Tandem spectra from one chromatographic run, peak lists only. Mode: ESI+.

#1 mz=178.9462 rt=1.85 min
76.028 5
96.935 7
98.995 6
100.075 6
101.003 100
103.011 6
122.966 11
130.932 6
132.002 6
135.946 9
137.000 6
139.962 6
141.957 7
142.954 12
146.005 7
147.002 8
158.965 6
160.035 5
160.962 8
162.976 17
170.038 5
176.987 7

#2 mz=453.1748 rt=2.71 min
130.036 7
179.076 9
209.076 8
249.074 7
253.093 10
263.086 24
277.106 7
278.762 7
305.093 11
307.107 8
323.111 7
349.129 8
361.124 17
362.133 7
367.098 7
375.140 10
407.131 9
419.170 12
435.162 8
451.157 8
451.205 10
453.175 100

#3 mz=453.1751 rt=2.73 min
207.061 7
211.049 9
239.083 7
243.069 9
263.089 14
265.103 9
273.079 9
277.102 7
279.082 8
289.105 13
293.101 8
303.118 11
305.101 7
335.110 12
349.127 10
351.108 8
353.119 7
419.169 9
435.165 8
437.174 8
451.161 19
453.173 100

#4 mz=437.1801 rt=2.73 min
109.063 7
140.066 8
146.014 8
163.081 9
203.102 12
211.055 7
236.097 8
265.100 15
317.134 8
333.131 11
335.145 11
347.148 13
349.127 9
363.331 7
380.208 8
393.153 17
401.159 12
405.192 15
419.132 8
419.161 11
435.162 40
437.178 100

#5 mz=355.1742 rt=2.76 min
121.060 9
155.081 11
169.086 10
175.077 10
203.065 10
237.105 16
248.103 9
259.110 14
259.133 18
265.100 19
266.145 12
273.047 9
277.103 17
279.161 9
295.112 22
305.184 11
311.095 12
321.127 10
337.159 17
353.120 9
353.160 15
355.172 100

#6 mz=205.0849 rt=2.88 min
107.049 8
107.087 8
117.068 6
128.060 5
133.063 9
133.102 6
134.039 5
135.075 5
140.083 5
143.085 7
145.098 5
157.040 5
158.102 7
161.093 7
162.973 10
175.076 5
176.058 5
178.119 7
188.997 5
189.159 6
203.144 5
205.084 100

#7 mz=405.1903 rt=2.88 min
159.079 6
201.090 5
206.090 5
221.082 5
239.057 5
263.089 6
263.128 5
283.119 5
299.126 11
300.124 8
317.133 5
319.109 5
329.138 7
357.132 11
359.143 16
360.150 6
361.167 5
387.173 10
389.193 10
390.217 6
403.171 37
405.187 100

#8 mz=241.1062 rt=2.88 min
113.012 8
126.053 7
151.079 7
152.045 7
156.002 7
162.973 11
164.119 9
166.057 7
178.060 8
179.108 9
180.065 9
189.085 7
190.082 7
194.018 7
202.073 7
203.071 7
205.052 8
209.046 8
210.070 7
239.066 10
239.160 9
241.104 100

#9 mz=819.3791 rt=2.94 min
303.121 11
317.133 10
319.147 7
335.109 7
375.141 17
385.173 8
387.175 23
388.180 7
389.188 9
401.152 8
403.175 15
405.188 21
407.195 8
419.166 20
420.171 11
421.182 100
422.188 37
423.197 30
437.179 17
438.182 9
439.190 8
453.170 14

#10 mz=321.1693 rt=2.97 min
109.061 17
113.099 10
121.062 11
123.040 15
131.085 15
147.080 18
150.107 11
155.085 18
160.118 12
165.093 18
169.086 10
177.086 13
228.005 11
232.068 11
241.162 10
247.163 10
263.123 13
277.103 11
287.121 13
305.167 20
319.149 100
321.168 49

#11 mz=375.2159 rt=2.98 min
105.066 11
132.087 15
159.079 14
177.031 11
188.082 10
189.044 10
189.092 16
190.055 10
198.045 12
207.103 11
211.080 11
221.045 10
247.128 10
263.055 10
276.063 10
278.157 12
285.185 11
304.162 11
361.092 10
373.168 11
373.196 26
375.215 100

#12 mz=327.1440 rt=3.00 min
109.066 2
113.061 1
119.090 1
127.089 2
131.089 1
133.062 2
138.057 1
139.158 1
149.058 1
159.084 2
193.089 1
207.099 2
213.076 2
223.093 10
273.171 1
280.129 1
283.112 1
285.175 2
287.155 1
289.180 3
307.186 2
327.141 100

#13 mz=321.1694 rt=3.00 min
119.084 14
123.043 16
131.083 13
139.036 9
178.142 9
187.110 10
191.102 13
193.080 11
203.108 16
207.035 9
231.137 18
241.159 16
247.136 14
259.165 16
261.111 10
269.151 11
287.163 12
304.162 14
305.176 18
319.089 11
319.149 100
321.168 84

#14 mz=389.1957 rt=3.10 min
142.049 7
150.065 8
188.082 8
190.096 8
191.065 14
191.118 8
204.110 7
205.080 7
245.114 15
259.127 9
285.146 8
302.149 7
303.120 10
305.134 9
327.193 8
341.138 8
343.151 23
344.155 8
345.164 10
371.176 9
387.177 69
389.192 100

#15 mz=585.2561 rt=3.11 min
213.072 7
214.075 2
223.092 7
281.099 65
282.101 10
327.142 100
328.144 25
329.143 3

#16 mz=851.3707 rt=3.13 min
164.014 13
195.037 14
203.106 14
205.086 22
206.085 18
211.057 23
251.087 21
263.087 14
289.103 32
319.119 16
319.157 13
387.068 14
387.175 22
400.161 13
403.166 22
421.181 100
422.185 22
453.172 94
454.180 20
455.179 24
467.174 14
520.194 13

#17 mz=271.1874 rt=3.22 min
105.076 5
110.974 4
131.084 4
141.059 5
141.090 4
143.084 4
153.067 4
168.092 4
173.128 5
189.125 4
191.066 5
194.041 5
194.995 5
207.253 5
213.040 5
221.119 4
226.056 5
238.193 5
251.175 7
256.171 4
269.097 8
271.187 100

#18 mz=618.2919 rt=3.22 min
111.049 12
177.094 11
183.031 15
215.105 22
250.071 44
281.100 13
294.121 13
304.154 25
305.172 68
306.173 12
307.190 27
324.158 12
337.162 28
337.192 11
341.157 24
363.179 11
386.158 20
387.163 11
388.166 14
469.155 11
486.210 17
618.285 100

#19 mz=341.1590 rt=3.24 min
117.072 2
133.063 2
163.073 2
179.064 3
195.096 3
205.118 3
207.098 13
208.102 3
213.073 2
221.112 6
223.093 5
227.093 2
235.133 2
237.110 3
239.083 2
279.121 3
304.192 2
305.171 9
323.102 2
325.210 2
339.180 12
341.158 100

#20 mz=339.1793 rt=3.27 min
131.082 13
165.050 18
179.068 23
191.067 9
193.077 9
195.093 9
207.099 70
207.140 12
208.147 10
213.101 10
221.111 14
237.071 19
238.073 11
255.206 9
277.102 11
279.115 12
289.176 12
303.158 10
305.171 51
305.300 9
337.166 9
339.175 100

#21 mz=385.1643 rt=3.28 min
119.047 41
199.032 57
202.094 44
203.098 48
209.103 43
213.008 44
243.097 44
245.111 45
246.078 44
257.117 42
265.112 48
283.132 100
285.145 60
300.134 71
327.187 61
339.118 48
341.132 65
369.174 75
370.176 44
383.109 71
383.191 57
385.159 85

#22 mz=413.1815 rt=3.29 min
139.008 3
140.981 3
186.138 3
187.120 3
191.066 3
191.105 3
212.990 3
213.072 5
219.075 3
223.088 7
259.748 3
299.109 4
300.114 4
309.131 11
315.806 3
329.140 3
331.191 3
355.156 3
367.218 3
397.217 3
411.180 3
413.179 100

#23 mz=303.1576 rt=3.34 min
113.057 6
129.070 5
135.081 9
145.068 5
145.100 6
151.075 5
161.093 4
165.076 4
169.099 6
181.087 8
191.106 4
199.112 4
241.163 4
251.142 5
269.150 8
272.014 4
285.139 9
285.190 7
287.163 8
301.140 10
301.210 5
303.156 100

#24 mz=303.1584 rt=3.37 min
79.021 9
107.054 10
117.069 18
129.074 9
146.869 10
147.118 9
149.060 10
151.073 9
152.064 10
157.112 10
167.005 9
169.104 16
184.072 10
185.094 13
189.167 9
203.073 9
241.165 11
245.158 13
252.144 9
271.079 9
301.160 11
303.157 100

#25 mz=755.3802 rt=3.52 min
173.015 5
191.067 15
192.072 2
206.091 2
231.098 12
232.103 3
239.060 2
245.113 8
278.141 2
285.144 8
325.138 3
326.145 2
343.154 7
371.174 3
387.145 3
387.175 3
389.194 100
390.196 19
391.203 6
393.162 2
411.173 6
525.226 2

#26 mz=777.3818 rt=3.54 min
157.075 11
173.017 17
185.005 11
191.066 24
201.049 17
205.024 12
213.049 15
233.116 11
242.123 12
303.080 12
307.126 13
335.134 14
367.226 12
369.138 12
389.192 20
391.149 11
393.162 24
394.163 11
407.198 11
411.175 100
412.181 33
415.212 12

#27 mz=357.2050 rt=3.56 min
119.088 9
127.008 6
151.000 6
161.053 8
165.018 8
171.115 6
179.044 7
179.073 7
197.130 8
201.020 6
221.045 7
227.102 9
239.107 7
252.138 7
253.958 7
277.143 7
278.131 7
281.100 7
302.218 7
339.197 8
355.188 39
357.203 100

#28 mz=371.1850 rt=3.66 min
151.037 6
152.043 5
187.072 6
188.080 5
191.068 10
192.075 5
205.082 4
206.090 4
225.123 5
226.132 5
239.139 5
247.095 8
267.136 71
268.138 9
287.124 6
297.146 5
325.140 18
353.169 13
354.175 6
355.188 5
369.185 19
371.182 100

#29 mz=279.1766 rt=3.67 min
101.061 20
107.048 22
108.088 20
116.056 24
142.073 20
151.072 41
157.100 25
167.080 38
169.015 20
169.098 21
184.080 23
195.912 21
216.002 23
227.123 25
233.106 20
245.168 26
253.179 24
259.105 29
259.139 24
267.106 26
277.136 20
277.176 100

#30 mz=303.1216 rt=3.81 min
107.050 13
117.067 15
119.023 11
136.151 10
163.072 13
165.051 18
185.091 11
186.062 9
204.111 100
205.111 12
210.044 11
211.026 10
218.129 27
221.112 12
223.047 10
259.130 23
269.122 10
270.019 9
281.147 11
283.205 10
301.216 20
303.119 15

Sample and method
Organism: Cyanobacteria
MS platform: maXis
Preparation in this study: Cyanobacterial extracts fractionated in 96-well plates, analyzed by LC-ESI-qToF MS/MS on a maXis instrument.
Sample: method: LC-ESI-qToF MS/MS, maXis
Project: Cyanobacteria
MassIVE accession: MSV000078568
